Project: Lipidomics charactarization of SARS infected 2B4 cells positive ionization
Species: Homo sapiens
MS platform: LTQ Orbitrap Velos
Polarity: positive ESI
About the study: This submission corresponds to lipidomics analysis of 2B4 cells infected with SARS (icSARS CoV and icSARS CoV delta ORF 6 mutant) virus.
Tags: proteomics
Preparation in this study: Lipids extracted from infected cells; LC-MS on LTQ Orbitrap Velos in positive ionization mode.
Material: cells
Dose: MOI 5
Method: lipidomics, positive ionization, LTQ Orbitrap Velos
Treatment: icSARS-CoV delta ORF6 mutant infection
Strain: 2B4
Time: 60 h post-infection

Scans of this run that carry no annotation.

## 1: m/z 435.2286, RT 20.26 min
m/z|Rel. Int.
193.1320|2
305.0797|4
323.1278|18
343.1328|1
361.1692|24
379.1830|100
389.2465|1
399.2567|2
417.2512|13

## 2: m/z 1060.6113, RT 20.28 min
m/z|Rel. Int.
251.0072|5
265.1328|8
535.2636|24
549.3025|29
777.4890|6
819.4033|97
833.4581|100
875.5494|5
1042.4631|14
1043.5483|24

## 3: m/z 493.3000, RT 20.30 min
m/z|Rel. Int.
184.0070|10
324.1681|4
380.1394|7
381.1286|5
419.2042|4
435.2375|6
436.2237|45
437.2216|100
475.2952|5
476.2942|4

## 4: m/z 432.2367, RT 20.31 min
m/z|Rel. Int.
98.9840|28
165.0906|20
249.1452|85
270.2780|38
271.2822|18
331.2237|48
333.2379|19
349.2337|100
350.2374|35
403.3183|24

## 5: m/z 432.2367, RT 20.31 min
m/z|Rel. Int.
270.2210|12
289.1043|44
320.8516|12
331.2532|9
349.2183|24
350.2028|9
361.2271|9
413.4244|14
414.2701|41
415.2426|100

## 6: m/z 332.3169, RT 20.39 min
m/z|Rel. Int.
122.0369|35
236.1368|3
240.2961|18
270.2359|7
271.2501|3
284.2476|30
313.2940|6
314.2572|27
315.2598|4
332.3179|100

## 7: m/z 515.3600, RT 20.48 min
m/z|Rel. Int.
133.0854|49
165.0908|30
315.1781|33
368.1935|32
386.2033|57
441.2550|32
444.3510|100
459.2650|33
479.3837|34
515.3646|80

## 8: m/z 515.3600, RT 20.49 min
m/z|Rel. Int.
315.1453|3
386.2139|4
441.3010|32
442.2804|100
444.3491|5
445.3853|3
459.2804|7
497.4519|10
498.3413|11
515.3530|3

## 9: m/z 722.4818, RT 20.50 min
m/z|Rel. Int.
177.0197|100
184.0332|3
221.0743|4
291.2136|6
309.1302|4
335.2906|4
364.3436|5
662.4119|17
704.4709|11
705.4600|64

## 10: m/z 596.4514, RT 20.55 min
m/z|Rel. Int.
140.9669|4
237.0777|6
281.0930|22
293.1429|3
304.3039|2
337.1614|100
338.1212|7
414.2263|26
578.3559|8
579.2898|4

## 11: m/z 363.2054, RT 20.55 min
m/z|Rel. Int.
119.0852|3
251.0464|85
307.1087|66
307.1741|2
307.1906|2
327.2287|33
344.9752|1
363.2045|100

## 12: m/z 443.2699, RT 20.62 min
m/z|Rel. Int.
288.2596|15
289.2876|4
373.1747|4
386.3149|6
387.1964|100
388.2300|10
407.3226|4
425.2815|31
426.2578|9
443.2641|59

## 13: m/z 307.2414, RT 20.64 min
m/z|Rel. Int.
145.0716|20
195.0828|16
201.1346|64
237.1109|2
249.1657|2
251.1049|100
261.2061|1
271.2568|2
289.2184|10
290.2375|3

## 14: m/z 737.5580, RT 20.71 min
m/z|Rel. Int.
263.3103|53
639.5933|56
677.6137|25
679.4062|20
681.4531|33
701.4096|22
702.2758|19
707.4152|22
719.4664|100
720.3776|72

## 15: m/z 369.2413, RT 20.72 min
m/z|Rel. Int.
169.0264|8
233.1504|7
247.0841|27
257.1228|12
273.1072|84
291.1273|63
313.1367|93
327.1819|8
351.1981|100
352.1605|8

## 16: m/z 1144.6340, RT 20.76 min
m/z|Rel. Int.
289.1994|9
595.3826|22
609.2739|10
839.4968|12
857.4921|45
879.5587|57
909.5568|16
1029.5952|14
1126.8068|20
1127.6311|100

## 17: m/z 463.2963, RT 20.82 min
m/z|Rel. Int.
333.1177|3
351.1358|4
389.1972|66
407.2114|100
417.3010|1
427.3446|1
435.2783|1
445.2675|52
446.1652|2

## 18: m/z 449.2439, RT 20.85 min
m/z|Rel. Int.
243.0777|5
285.1244|5
300.1480|8
301.1561|4
337.1192|18
367.2008|2
393.1815|100
403.1764|8
413.3015|18
449.2408|95

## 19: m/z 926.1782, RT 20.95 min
m/z|Rel. Int.
339.9724|9
524.1590|3
534.1368|1
552.1456|100
570.1292|13
665.5106|2
909.1213|11

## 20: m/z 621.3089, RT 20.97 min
m/z|Rel. Int.
147.1164|1
184.0729|1
199.1474|1
253.1347|1
283.1086|2
353.1877|1
433.1527|14
509.1841|2
565.2465|55
621.3093|100

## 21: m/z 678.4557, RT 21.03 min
m/z|Rel. Int.
177.0412|100
177.8327|3
184.0287|30
221.1016|2
291.2126|5
309.1107|2
335.2626|3
618.4441|9
660.3889|5
661.4783|47

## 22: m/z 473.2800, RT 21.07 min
m/z|Rel. Int.
151.0936|2
163.0966|3
311.1209|30
323.1149|6
365.1784|2
389.2002|100
389.8205|4
399.1962|8
417.2043|25
455.2619|24

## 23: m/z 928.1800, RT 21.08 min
m/z|Rel. Int.
339.9450|11
340.8752|3
341.9548|7
552.1322|64
553.1251|27
554.1332|100
570.1171|8
571.1830|3
572.1393|13
911.0207|21

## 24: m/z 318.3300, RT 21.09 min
m/z|Rel. Int.
106.0863|62
107.0896|18
299.3138|28
300.3171|5
318.3273|100

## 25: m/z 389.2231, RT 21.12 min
m/z|Rel. Int.
129.0347|17
298.2892|29
314.2964|10
315.1856|27
332.2802|83
333.1914|100
353.2793|13
370.3027|23
371.2771|79
372.2143|12

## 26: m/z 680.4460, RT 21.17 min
m/z|Rel. Int.
177.0432|6
178.0333|5
184.0382|100
185.0791|4
495.4357|6
620.5407|5
624.4126|6
645.3572|6
662.4086|31
663.4900|25

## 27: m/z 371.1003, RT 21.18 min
m/z|Rel. Int.
91.0574|12
149.0447|3
226.2523|2
266.9988|5
268.9779|8
281.0508|4
285.0093|100
299.0616|4
315.1580|4
355.0697|39

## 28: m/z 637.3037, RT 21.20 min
m/z|Rel. Int.
147.1166|2
184.0731|100
185.0767|7
259.1690|9
337.0232|9
393.0856|17
469.1171|8
525.1798|51
581.2419|90
637.3029|6

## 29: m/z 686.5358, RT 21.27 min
m/z|Rel. Int.
117.0908|12
133.0856|100
177.1117|21
184.0730|37
272.2941|9
298.3099|7
304.2843|10
383.2212|11
427.2464|17
668.4706|14

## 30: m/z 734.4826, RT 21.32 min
m/z|Rel. Int.
184.0029|100
184.9150|4
359.2866|6
377.2825|7
549.4988|23
636.4307|7
699.4415|4
704.4290|4
716.3977|22
717.3580|14

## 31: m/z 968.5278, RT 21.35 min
m/z|Rel. Int.
289.1248|5
419.2733|10
493.2949|6
573.3506|16
703.3459|100
817.4669|19
835.4302|9
857.5076|43
950.6271|17
951.6022|46

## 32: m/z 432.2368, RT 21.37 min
m/z|Rel. Int.
171.0685|13
279.1128|20
320.8970|18
344.0257|16
361.1985|17
376.2104|31
403.4232|20
404.3828|13
414.3037|52
415.2202|100

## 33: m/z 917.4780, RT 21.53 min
m/z|Rel. Int.
847.4499|100
873.5938|8
899.5225|9
900.4929|5

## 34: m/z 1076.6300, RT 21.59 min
m/z|Rel. Int.
265.1492|5
266.2139|5
549.3729|10
550.3313|15
551.3622|9
833.5705|8
834.4971|42
835.5109|100
1058.5922|7
1059.7089|8

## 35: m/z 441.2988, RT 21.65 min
m/z|Rel. Int.
195.1002|23
231.1028|66
273.1062|14
315.1581|27
329.1657|57
368.2341|100
385.2370|54
423.3162|30
424.2884|18
441.2923|20

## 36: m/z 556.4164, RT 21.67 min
m/z|Rel. Int.
197.0765|5
241.0689|5
270.2534|64
297.1394|100
304.2665|4
374.2032|16
415.2820|16
538.3198|17
539.3351|20
556.4243|11

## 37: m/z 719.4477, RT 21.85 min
m/z|Rel. Int.
176.1194|45
184.0731|42
219.1741|23
267.1223|12
340.1877|31
432.1773|28
470.2299|19
488.2398|100
526.2919|14
544.3021|28

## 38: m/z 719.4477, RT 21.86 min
m/z|Rel. Int.
368.1357|3
478.1312|6
488.2487|20
516.2137|12
534.1934|17
544.2873|100
544.8887|4
590.2061|4
600.3867|19
656.4351|11

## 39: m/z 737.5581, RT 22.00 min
m/z|Rel. Int.
263.2872|49
552.6224|29
562.3088|41
639.5591|51
677.4368|20
701.5377|22
707.5005|29
719.4581|100
720.4008|73
728.7705|21

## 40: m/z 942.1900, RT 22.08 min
m/z|Rel. Int.
339.9825|6
341.0078|3
341.9731|6
566.1509|62
567.1746|26
568.1918|100
584.1050|9
586.2281|14
681.5089|4
925.0784|24

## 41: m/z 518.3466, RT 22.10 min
m/z|Rel. Int.
262.2523|16
264.2854|19
389.0958|16
445.1434|47
462.3182|53
472.3015|45
483.3751|47
499.5345|21
500.3925|100
501.3013|82

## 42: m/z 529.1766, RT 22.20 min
m/z|Rel. Int.
155.0789|6
339.9627|10
387.2198|2
388.3794|2
455.3420|3
473.2705|11
510.5205|4
511.5181|12
512.1589|100

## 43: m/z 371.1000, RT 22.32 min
m/z|Rel. Int.
91.0575|15
266.9980|3
268.9779|8
281.0505|4
285.0092|100
299.0620|5
315.1589|25
315.1945|18
353.2823|3
355.0694|42

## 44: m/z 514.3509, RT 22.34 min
m/z|Rel. Int.
227.1284|5
270.2069|15
270.2785|100
271.2818|21
288.2887|15
385.2000|9
399.3225|17
400.3276|6
443.3472|18
444.3538|9

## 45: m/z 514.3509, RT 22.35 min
m/z|Rel. Int.
270.2252|46
271.2322|11
288.2133|10
399.3624|12
441.2271|100
443.3016|20
495.4192|12
496.4360|27
497.3203|44
505.4016|13

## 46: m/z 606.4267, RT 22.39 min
m/z|Rel. Int.
184.0322|29
247.1807|17
265.2137|100
266.2004|31
267.2053|36
321.2725|17
453.3760|11
465.3546|90
588.3806|48
589.4333|17

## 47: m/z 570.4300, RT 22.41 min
m/z|Rel. Int.
270.2753|29
304.2506|38
311.1677|83
359.1917|20
360.2450|76
361.2634|35
388.2126|57
526.5325|33
552.4553|100
553.4153|70

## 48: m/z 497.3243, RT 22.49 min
m/z|Rel. Int.
184.0728|14
226.2519|6
270.2781|7
281.1273|8
381.2155|39
385.1562|7
415.3160|7
441.2154|100
451.2954|13
460.9558|7

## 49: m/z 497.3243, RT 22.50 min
m/z|Rel. Int.
367.2498|6
381.2000|13
441.2255|100
442.2595|10
451.2874|14
453.3611|4
459.3588|5
461.2176|16
479.3203|56
480.3502|15

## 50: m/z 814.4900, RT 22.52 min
m/z|Rel. Int.
95.0857|5
97.1010|5
109.1008|4
120.9652|4
133.0855|11
184.0730|100
185.0765|5
207.9976|20
341.3036|5
629.5471|23

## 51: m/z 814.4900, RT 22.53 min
m/z|Rel. Int.
184.0076|3
549.3259|29
573.3344|5
627.5552|3
628.5638|5
629.5639|100
630.5455|3
699.3376|2
796.5759|9
797.5270|39

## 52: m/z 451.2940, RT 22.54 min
m/z|Rel. Int.
281.1277|3
315.2289|15
345.2398|9
351.2055|27
381.2162|17
397.3073|4
415.3174|100
421.2839|4
433.2833|2
451.2928|70

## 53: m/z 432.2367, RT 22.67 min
m/z|Rel. Int.
171.1376|100
172.1410|64
233.1500|15
288.2317|46
315.2283|78
316.2321|30
329.2444|23
330.2473|11
361.2690|15
414.0771|10

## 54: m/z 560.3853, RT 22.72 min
m/z|Rel. Int.
291.2238|7
343.1590|23
417.2088|14
419.3352|8
459.3587|8
490.4524|7
504.3273|7
525.3921|10
542.2980|38
543.3461|100

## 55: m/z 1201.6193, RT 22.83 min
m/z|Rel. Int.
107.0487|14
133.0648|11
135.0800|72
163.0721|23
173.0956|19
209.1162|22
221.1169|17
233.1503|100
247.1651|18
1201.6196|98

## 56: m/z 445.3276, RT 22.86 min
m/z|Rel. Int.
221.0971|2
288.2522|3
333.0520|2
345.2099|100
346.2137|3
389.2075|15
415.3011|12
427.2614|19
428.4549|2
429.0917|10

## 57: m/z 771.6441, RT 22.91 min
m/z|Rel. Int.
184.0102|19
433.1954|11
459.3056|11
586.6048|12
599.5838|11
630.6705|16
673.6061|23
729.5892|11
753.5751|52
754.5682|100

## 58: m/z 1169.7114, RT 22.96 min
m/z|Rel. Int.
536.5858|27
554.5395|5
698.6804|26
716.5720|6
860.6367|23
878.5995|13
1082.6429|8
1133.7552|6
1151.6919|100
1152.6882|8

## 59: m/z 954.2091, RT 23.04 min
m/z|Rel. Int.
339.9643|9
552.2145|4
562.2464|1
579.2266|1
580.1619|100
580.9718|2
598.1739|15
937.0557|10

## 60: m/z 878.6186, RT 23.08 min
m/z|Rel. Int.
283.0261|5
536.5136|33
554.4912|5
597.6204|2
619.5624|20
693.5647|3
737.7662|3
791.5036|7
860.6503|100
861.6367|12

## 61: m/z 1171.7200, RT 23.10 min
m/z|Rel. Int.
302.2392|18
303.3231|10
536.8527|10
698.6701|10
699.6984|21
700.7111|10
862.7523|18
1153.7112|100
1154.4216|22
1171.7042|57

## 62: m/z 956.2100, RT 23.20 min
m/z|Rel. Int.
339.9477|9
341.9944|5
554.2058|2
580.1649|65
581.1702|26
582.1744|100
598.2278|10
599.2604|5
600.1802|13
938.9911|18

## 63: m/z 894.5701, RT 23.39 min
m/z|Rel. Int.
543.3020|6
597.2042|8
653.2671|45
691.3771|12
709.3127|100
747.4169|24
765.3852|81
803.5068|8
821.3610|6
859.6548|7

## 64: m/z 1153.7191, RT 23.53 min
m/z|Rel. Int.
520.6091|31
682.7175|11
700.5320|11
844.7543|24
846.6732|38
858.5676|38
1020.5093|11
1092.0658|12
1135.7660|100
1136.5691|26

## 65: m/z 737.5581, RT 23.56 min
m/z|Rel. Int.
184.0783|19
263.2728|22
475.3644|13
552.5892|18
639.5433|35
681.5499|17
701.4516|19
707.4321|38
719.4759|100
720.5068|56

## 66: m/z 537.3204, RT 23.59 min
m/z|Rel. Int.
104.1069|24
209.1167|6
252.2680|12
264.2682|35
265.2710|7
268.0913|30
269.0991|100
282.2788|9
299.0614|5
520.9171|9

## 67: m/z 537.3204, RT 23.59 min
m/z|Rel. Int.
191.0703|30
209.0865|12
269.0748|100
289.1619|18
439.2476|15
504.1279|15
506.5069|17
518.5537|94
519.4738|70
520.1972|61

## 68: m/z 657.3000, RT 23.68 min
m/z|Rel. Int.
274.0386|5
292.0615|5
366.1091|4
594.3862|3
601.4215|4
622.2047|14
638.5372|5
639.5482|26
640.3080|100
648.4163|2

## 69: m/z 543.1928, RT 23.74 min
m/z|Rel. Int.
169.1110|10
339.9520|8
482.3475|3
486.3726|3
487.2736|9
507.4513|3
508.3959|5
524.5922|8
525.5452|26
526.1812|100

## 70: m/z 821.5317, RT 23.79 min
m/z|Rel. Int.
135.1169|5
184.0729|56
219.1762|6
269.2258|6
293.2257|12
311.2350|17
339.2886|100
385.2727|20
420.9056|4
821.5272|5

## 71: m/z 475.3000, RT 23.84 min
m/z|Rel. Int.
251.0466|7
307.1092|45
320.3310|6
321.3349|5
362.1591|14
363.1711|100
415.3177|10
418.2205|12
419.2301|76
475.2945|16

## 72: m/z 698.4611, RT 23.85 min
m/z|Rel. Int.
153.0118|5
181.9701|5
184.0730|29
239.1368|5
252.2689|22
264.2682|100
266.2824|9
311.2939|17
323.7184|5
520.4998|6

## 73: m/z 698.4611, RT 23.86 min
m/z|Rel. Int.
518.5328|75
536.5004|29
569.3134|10
600.6153|18
607.4453|14
625.3653|100
663.5240|16
668.4915|6
680.5039|25
681.4411|64

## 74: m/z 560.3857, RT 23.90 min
m/z|Rel. Int.
177.0539|10
291.2158|8
417.1884|24
419.3664|9
504.2863|23
524.3822|10
525.4479|11
542.3513|100
543.3452|74
551.5338|13

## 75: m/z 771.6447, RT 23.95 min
m/z|Rel. Int.
120.9659|18
184.0731|100
185.0768|15
195.0026|54
311.2619|12
339.2887|14
340.2870|10
341.2974|9
442.2501|8
459.2475|9

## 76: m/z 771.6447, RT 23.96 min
m/z|Rel. Int.
184.0622|37
431.1955|32
432.2900|45
433.2241|54
459.2266|58
460.3353|55
461.2553|42
630.5737|33
753.5056|100
754.5029|68

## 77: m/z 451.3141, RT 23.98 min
m/z|Rel. Int.
351.1857|27
369.1829|7
381.2034|19
394.2634|5
395.2076|12
413.2986|6
415.3026|43
421.2659|5
433.2883|18
451.3094|100

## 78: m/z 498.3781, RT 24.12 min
m/z|Rel. Int.
270.1900|4
288.1409|9
298.2679|47
299.1900|4
441.1629|5
442.2478|14
479.4700|5
480.3730|100
481.3561|19
498.3802|80

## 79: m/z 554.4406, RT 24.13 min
m/z|Rel. Int.
211.0481|46
267.1071|17
270.2374|20
295.1328|33
304.2394|8
344.1794|24
510.4096|10
536.4179|33
537.3943|29
554.4451|100

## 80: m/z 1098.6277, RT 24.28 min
m/z|Rel. Int.
289.1281|13
549.2988|33
573.3049|8
777.4545|5
793.3495|7
833.4514|100
857.4741|40
909.4975|9
983.6053|11
1081.6755|7

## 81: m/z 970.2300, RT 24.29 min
m/z|Rel. Int.
339.9820|8
342.0333|5
594.1989|71
595.2321|33
596.1948|100
596.8531|4
612.1691|10
613.1637|5
614.1920|16
953.2290|15

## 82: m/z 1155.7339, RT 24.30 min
m/z|Rel. Int.
522.5795|43
540.6138|100
623.6686|12
702.6829|48
864.6915|38
1111.8389|23
1120.6359|17
1137.5610|61
1138.6776|61
1146.5319|10

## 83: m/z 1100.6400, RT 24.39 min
m/z|Rel. Int.
549.3014|17
550.3169|26
551.4112|18
833.4832|12
834.5043|57
835.4947|100
858.5058|19
859.5049|46
985.5453|12
1083.6764|11

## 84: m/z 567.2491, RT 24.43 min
m/z|Rel. Int.
211.1264|20
321.9606|21
497.3915|2
548.7745|3
550.1685|100

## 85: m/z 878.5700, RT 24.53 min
m/z|Rel. Int.
184.0121|16
287.0039|13
510.3623|20
579.4814|22
594.4446|12
603.4913|12
749.3529|14
842.3895|13
860.5729|100
861.5620|36

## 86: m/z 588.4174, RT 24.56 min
m/z|Rel. Int.
132.0587|100
320.2202|3
392.3341|6
425.3653|3
475.4074|3
532.3096|10
553.4361|8
570.3829|22
571.3558|35
579.6047|4

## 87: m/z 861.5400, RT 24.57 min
m/z|Rel. Int.
313.3226|4
314.2278|3
343.2725|3
344.2758|5
599.5388|18
600.5219|28
601.5524|100
676.6416|5
825.6312|3
843.5836|19

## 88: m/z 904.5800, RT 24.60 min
m/z|Rel. Int.
184.1571|14
286.9648|100
287.9392|30
640.5532|12
844.6844|25
848.5901|12
869.1857|10
886.6137|77
887.6624|63
894.5746|14

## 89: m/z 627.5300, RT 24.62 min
m/z|Rel. Int.
203.1177|6
204.1113|3
269.1812|8
270.1877|7
314.2541|4
339.2798|71
340.2675|100
341.2743|75
370.2429|4
627.5222|5

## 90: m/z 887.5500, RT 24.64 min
m/z|Rel. Int.
184.0729|100
185.0772|9
283.0194|14
339.2917|9
340.2910|9
369.2779|12
370.2797|22
371.2830|10
626.5264|11
627.5269|41

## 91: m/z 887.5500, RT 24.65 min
m/z|Rel. Int.
340.2783|3
341.3316|2
344.2664|2
369.2478|2
370.2689|3
625.5540|16
626.5701|25
627.5499|100
869.5451|14
870.5618|2

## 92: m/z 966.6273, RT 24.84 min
m/z|Rel. Int.
259.1353|23
639.4963|27
747.5206|17
785.4971|53
803.4557|49
841.5518|100
859.6096|45
875.4531|17
897.6146|98
931.6315|53

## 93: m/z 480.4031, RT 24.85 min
m/z|Rel. Int.
226.1942|45
259.0971|8
260.1148|9
288.2588|12
298.2457|8
326.2921|20
339.2450|11
424.2601|8
462.3228|99
463.3672|100

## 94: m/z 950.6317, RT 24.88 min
m/z|Rel. Int.
475.3358|7
476.3971|6
690.5266|26
708.5970|6
807.5516|7
821.5565|8
890.7735|11
914.7941|7
932.6497|34
933.7003|100

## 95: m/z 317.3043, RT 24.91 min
m/z|Rel. Int.
75.0645|22
93.0430|74
106.0700|4
107.1027|11
225.2386|4
240.2197|21
255.2856|5
261.1258|10
297.2935|7
299.2667|100

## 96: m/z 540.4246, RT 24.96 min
m/z|Rel. Int.
270.2486|27
271.2343|7
281.1105|8
288.2570|28
344.2494|13
345.2620|33
358.2114|8
522.4153|100
523.3393|22
540.4301|91

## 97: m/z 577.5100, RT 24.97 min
m/z|Rel. Int.
237.1267|19
239.1638|63
247.2118|27
265.2080|100
314.2603|20
321.2310|46
341.3012|16
503.4759|36
521.3478|25
559.3948|38

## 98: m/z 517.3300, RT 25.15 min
m/z|Rel. Int.
291.0732|1
347.1405|5
348.1432|14
349.1456|16
403.2009|9
404.2059|60
405.2089|100
460.2686|8
461.2725|37
517.3357|5

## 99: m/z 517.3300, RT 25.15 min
m/z|Rel. Int.
403.2034|2
404.2134|7
405.2121|5
459.3144|14
460.2849|100
461.2254|76
461.8409|4

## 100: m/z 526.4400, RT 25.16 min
m/z|Rel. Int.
195.1381|15
196.1414|11
270.2792|28
271.2826|34
272.2859|3
281.1748|4
282.1783|5
507.4242|62
508.4269|15
526.4377|100
